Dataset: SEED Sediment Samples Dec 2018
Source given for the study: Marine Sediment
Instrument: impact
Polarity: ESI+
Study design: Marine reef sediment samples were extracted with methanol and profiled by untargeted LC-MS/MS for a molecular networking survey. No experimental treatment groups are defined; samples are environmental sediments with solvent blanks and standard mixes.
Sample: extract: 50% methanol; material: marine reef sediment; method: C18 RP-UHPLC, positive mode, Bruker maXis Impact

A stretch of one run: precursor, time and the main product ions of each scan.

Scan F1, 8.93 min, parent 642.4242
strong (>30%): 642.4286
weak (<5%): 158.9618 184.8904 200.9528 307.2608 310.8407 311.2980 639.4058 639.6066 639.8997 640.4007

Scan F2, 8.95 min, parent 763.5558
strong (>30%): 763.5553
medium (5-30%): 226.9503
weak (<5%): 90.9775 158.9647 200.9540 216.9235 218.9218 307.2674 336.9270 352.9012 695.7720 728.4949 730.4831 730.9799 739.4644 739.7988 740.1344 761.4814 761.5220

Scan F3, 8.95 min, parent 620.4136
strong (>30%): 477.9902 540.0074 620.4096
medium (5-30%): 289.9459 291.9403 331.9546 351.9623 393.9700 413.9781 415.9733 455.9891 475.9957 541.0128 558.0170
weak (<5%): 125.9915 311.9478 353.9561

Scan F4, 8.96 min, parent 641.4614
strong (>30%): 641.4624
medium (5-30%): 158.9690 200.9519 283.2657 311.2925 576.3812 638.6249 639.4036
weak (<5%): 216.9215 226.9505 638.1453

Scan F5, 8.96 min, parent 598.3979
strong (>30%): 598.3978
medium (5-30%): 200.9520
weak (<5%): 190.9221 216.9202 312.3199 596.3937 596.6010 596.8893

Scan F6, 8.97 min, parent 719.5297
strong (>30%): 719.5294
weak (<5%): 158.9632 200.9519 226.9547 252.8769 310.9296 320.8689 378.8243 447.2966 686.4622 686.9631 695.7731 717.4822

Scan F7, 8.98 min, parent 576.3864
strong (>30%): 576.3851
medium (5-30%): 574.3672 574.8748
weak (<5%): 90.9774

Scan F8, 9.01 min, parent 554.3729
strong (>30%): 552.3558 554.3710
medium (5-30%): 158.9632 216.9241 226.9518 551.6318 552.8605
weak (<5%): 90.9776 184.8927 552.6298

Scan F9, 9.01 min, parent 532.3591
strong (>30%): 532.3580
medium (5-30%): 200.9527
weak (<5%): 192.9225 226.9495 530.3382

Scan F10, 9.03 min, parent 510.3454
strong (>30%): 256.2646 283.2639 510.3437
medium (5-30%): 228.2346 257.2650 284.2618
weak (<5%): 102.0960 274.2729

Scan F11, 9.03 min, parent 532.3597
strong (>30%): 200.9534 530.3421 532.3593
medium (5-30%): 158.9664 184.8876 226.9481 256.2644 258.9116 530.8456
weak (<5%): 64.9815 529.3909

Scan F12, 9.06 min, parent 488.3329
strong (>30%): 488.3315
medium (5-30%): 90.9777 158.9633 184.8896 216.9236 226.9501

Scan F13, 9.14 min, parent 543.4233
strong (>30%): 543.4236
medium (5-30%): 200.9520
weak (<5%): 64.9779 184.8875 216.9222 226.8749 226.9527 252.8777 256.2586 257.2638 294.8627 311.2927 320.8636 336.9255 540.5272

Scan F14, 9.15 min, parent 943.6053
strong (>30%): 943.6097
medium (5-30%): 158.9639 200.9537 226.9519 877.5681 878.0787 878.5729
weak (<5%): 90.9760 216.9215 307.2654 336.9289 362.9321 540.8968 794.4791 856.0679 906.5767

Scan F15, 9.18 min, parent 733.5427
strong (>30%): 733.5457
medium (5-30%): 158.9628 200.9531 226.9504 730.4888 730.9892 731.4835
weak (<5%): 128.9560 216.9405 227.1990 326.8959 336.9309 394.8862 556.8808 698.4549 731.9958

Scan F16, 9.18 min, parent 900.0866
strong (>30%): 226.9504 900.0841
medium (5-30%): 158.9631 200.9538 218.9193 352.9138 420.8968 488.8796 556.8823 750.4436 833.5324 834.5558 863.0744
weak (<5%): 90.9766 216.9233 284.9189 294.9410 422.8837 624.8628 706.4232 750.9623 834.0408

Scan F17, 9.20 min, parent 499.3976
strong (>30%): 158.9646 499.3990
medium (5-30%): 90.9773 184.8896 226.9510
weak (<5%): 244.8455

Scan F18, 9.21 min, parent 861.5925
strong (>30%): 861.5928
medium (5-30%): 158.9645 200.9502 226.9504 833.5369
weak (<5%): 90.9763 216.9219 320.8622 336.9286 384.8553 388.8569 394.8906 592.8117

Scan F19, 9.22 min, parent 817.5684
strong (>30%): 817.5670
weak (<5%): 158.9643 200.9524 216.9213 226.9517 420.8840

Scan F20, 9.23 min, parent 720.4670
strong (>30%): 720.4656
medium (5-30%): 174.9530 200.9508 242.9411 310.9307 378.9158 686.4553 718.7855
weak (<5%): 184.8884 226.9529 227.2001 310.8438 311.8436 320.8635 336.9265 378.8230 380.8251 514.7914 514.8911 683.4257 717.3777

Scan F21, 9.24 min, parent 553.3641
strong (>30%): 550.6317 551.6325 553.3630
medium (5-30%): 158.9634 216.9189 226.9478

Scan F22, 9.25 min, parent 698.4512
strong (>30%): 698.4512
medium (5-30%): 226.9525
weak (<5%): 90.9782 158.9652 174.9505 200.9525 216.9206 218.9195 227.2041 294.8650 311.2987 362.9261 661.4260 674.7559 692.8708

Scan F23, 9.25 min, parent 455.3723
strong (>30%): 455.3707
medium (5-30%): 184.8893 252.8767

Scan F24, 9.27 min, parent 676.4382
strong (>30%): 676.4388
medium (5-30%): 200.9525
weak (<5%): 158.9628 216.9218 226.9506 227.2032 228.2033 336.9262 378.9091 404.9161 674.7612

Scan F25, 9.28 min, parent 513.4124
strong (>30%): 513.4135
medium (5-30%): 184.8902 256.2651 283.2643
weak (<5%): 128.9534 228.2357 242.8504 257.2681 274.2761 284.2724 311.2954 510.3520

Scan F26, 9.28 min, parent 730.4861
strong (>30%): 730.4948
medium (5-30%): 90.9769 158.9646 226.9515 252.8777 320.8654 388.8596 456.8382 699.4551 704.7828 705.1165 727.4733
weak (<5%): 80.9483 184.8860 200.9512

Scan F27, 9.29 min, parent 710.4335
strong (>30%): 676.4346 676.9427 708.4742
medium (5-30%): 200.9528 216.9203 226.9545 242.9380 252.8777 336.9258 677.4483 689.4369 689.7602 690.1021 707.4650
weak (<5%): 310.9285 378.9154

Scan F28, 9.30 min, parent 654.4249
strong (>30%): 654.4247
weak (<5%): 200.9504 216.9221 226.9511 227.2005

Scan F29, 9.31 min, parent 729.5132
strong (>30%): 729.5137
weak (<5%): 158.9610 200.9552 218.9178 226.9500 252.8746 264.9255 320.8631 346.7855 632.4085 685.4386 704.1062 704.4418 727.4813 727.9718

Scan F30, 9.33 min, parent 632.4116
strong (>30%): 632.4112
weak (<5%): 158.9633 226.9516 227.2003 294.8647

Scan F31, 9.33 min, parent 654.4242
strong (>30%): 654.4263
medium (5-30%): 158.9631 184.8904 200.9517 216.9209 226.9528 242.9412 252.8707 651.4389
weak (<5%): 651.9316

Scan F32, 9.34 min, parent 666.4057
strong (>30%): 632.4100 632.9120 633.4155
medium (5-30%): 200.9514 226.9519 633.9111 663.4380 664.4390
weak (<5%): 90.9782

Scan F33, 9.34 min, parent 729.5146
strong (>30%): 200.9532 226.9531 388.8510 727.4688 729.5128
medium (5-30%): 158.9632 184.8887 216.9194 252.8740 320.8638 326.9039 456.8415 632.4092 632.9119 685.4412 686.4376 698.4594 698.9437 699.4602 727.9763

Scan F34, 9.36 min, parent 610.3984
strong (>30%): 610.3980
weak (<5%): 200.9520 227.2004

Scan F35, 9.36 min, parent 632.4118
strong (>30%): 632.4103
medium (5-30%): 158.9642 226.9499 294.8661
weak (<5%): 90.9781 184.8884 200.9518 216.9200 227.1980 295.8661 362.8510 629.9119

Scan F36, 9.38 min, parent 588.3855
strong (>30%): 588.3846
weak (<5%): 227.2009

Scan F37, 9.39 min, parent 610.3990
strong (>30%): 610.3980
medium (5-30%): 200.9519
weak (<5%): 158.9632 226.9499 227.2020 336.9282

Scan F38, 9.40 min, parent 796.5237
strong (>30%): 796.5219
medium (5-30%): 158.9631 200.9493 216.9233 226.9517 320.8683 456.8380 647.3987
weak (<5%): 326.9048 336.9269 352.8931 388.8522 588.3834 589.3905 647.9063 692.8472 730.4877 793.5115

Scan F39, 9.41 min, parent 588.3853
strong (>30%): 588.3851
weak (<5%): 227.2004 252.8744

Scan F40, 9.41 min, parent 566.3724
strong (>30%): 566.3713
weak (<5%): 158.9632 226.9506 227.2009

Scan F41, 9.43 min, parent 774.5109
strong (>30%): 774.5106
medium (5-30%): 158.9641 200.9511 226.9509
weak (<5%): 90.9772 174.9493 216.9187 232.9146 320.8552 336.9279 362.9239 378.9131 409.2988 453.3171 585.4023 625.3854 708.4658 708.9713 709.4629 771.5112 772.0195 772.5216

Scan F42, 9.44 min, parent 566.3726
strong (>30%): 566.3719
weak (<5%): 158.9637 226.9506 227.2003

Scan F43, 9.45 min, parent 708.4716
strong (>30%): 708.4706
medium (5-30%): 200.9513 559.3489 559.8476
weak (<5%): 158.9666 216.9229 226.9497 336.9276 368.8819 436.8766 544.3660 544.8640 560.3441 560.8431

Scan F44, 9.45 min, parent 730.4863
strong (>30%): 730.4868
medium (5-30%): 200.9526 226.9511 320.8642 388.8537 581.3609 581.8580
weak (<5%): 158.9641 174.9520 216.9293 252.8742 253.8789 307.2690 582.3594

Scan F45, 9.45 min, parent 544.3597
strong (>30%): 544.3585

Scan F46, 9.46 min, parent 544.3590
strong (>30%): 544.3589
weak (<5%): 200.9528 227.1997

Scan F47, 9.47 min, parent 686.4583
strong (>30%): 686.4579
medium (5-30%): 226.9512 537.3352 537.8351
weak (<5%): 90.9747 158.9629 200.9517 216.9220 218.9171 284.8163 538.3369 566.3627 683.4278 684.5059

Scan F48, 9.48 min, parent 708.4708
strong (>30%): 708.4706
medium (5-30%): 200.9522
weak (<5%): 64.9791 158.9638 174.9519 226.9506 307.2613 310.8344 310.9277 336.9280 368.8860 409.2992 436.8838 453.3199 454.3307 497.3487 544.3631 559.3428 585.3937 642.4337 705.4661

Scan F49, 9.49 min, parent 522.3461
strong (>30%): 522.3456
weak (<5%): 64.9772 184.8891 190.9252 227.2001 252.8760 320.8647

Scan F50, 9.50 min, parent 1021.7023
strong (>30%): 1021.7021

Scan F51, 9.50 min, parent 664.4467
strong (>30%): 200.9512 226.9528 664.4448
medium (5-30%): 158.9630 184.8863 252.8795 311.2943 326.8975 497.3398 515.3191 661.4708
weak (<5%): 90.9795 320.8622 495.2681 498.3433 515.8188 522.8502 662.4526

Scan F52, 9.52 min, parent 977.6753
strong (>30%): 977.6757

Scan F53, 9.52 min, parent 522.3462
strong (>30%): 184.8901 522.3442
medium (5-30%): 90.9767 158.9646 182.8918 216.9254 252.8746 320.8659

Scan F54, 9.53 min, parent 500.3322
strong (>30%): 158.9641 500.3323
medium (5-30%): 90.9770 184.8884 226.9507 252.8751
weak (<5%): 226.8773

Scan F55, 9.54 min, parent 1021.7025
strong (>30%): 226.9509 1021.7025
medium (5-30%): 90.9768 158.9672 200.9521 216.9241 336.9235 362.9250 546.8362 582.8838 977.6814
weak (<5%): 352.9041 378.9178 446.9056 472.8961 478.8531 514.8820 614.8294 978.6849 979.6735 1018.1905

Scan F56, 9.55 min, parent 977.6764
strong (>30%): 977.6756
weak (<5%): 226.9497

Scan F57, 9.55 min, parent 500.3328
strong (>30%): 90.9769 158.9642 184.8885 226.9517 500.3324
medium (5-30%): 252.8744 320.8595 497.8203
weak (<5%): 186.8878 253.8731

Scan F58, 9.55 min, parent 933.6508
strong (>30%): 933.6502

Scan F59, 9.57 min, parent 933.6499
strong (>30%): 933.6503

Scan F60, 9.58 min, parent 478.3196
strong (>30%): 90.9774 158.9629 216.9224 478.3199

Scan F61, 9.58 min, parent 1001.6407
strong (>30%): 933.6501 934.6534
medium (5-30%): 226.9525 935.6558 997.7213 998.7257
weak (<5%): 936.6619 999.7245

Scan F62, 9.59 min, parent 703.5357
strong (>30%): 226.9509 703.5333
medium (5-30%): 90.9797 158.9635 200.9527 216.9217 227.9553 362.8495 362.9302 430.9145
weak (<5%): 174.9530 430.8397

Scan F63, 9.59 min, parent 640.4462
strong (>30%): 200.9518 640.4437
medium (5-30%): 158.9650 226.9523 283.2634 311.2964 638.6251
weak (<5%): 64.9773 184.8883 242.8504 637.1427 638.5870
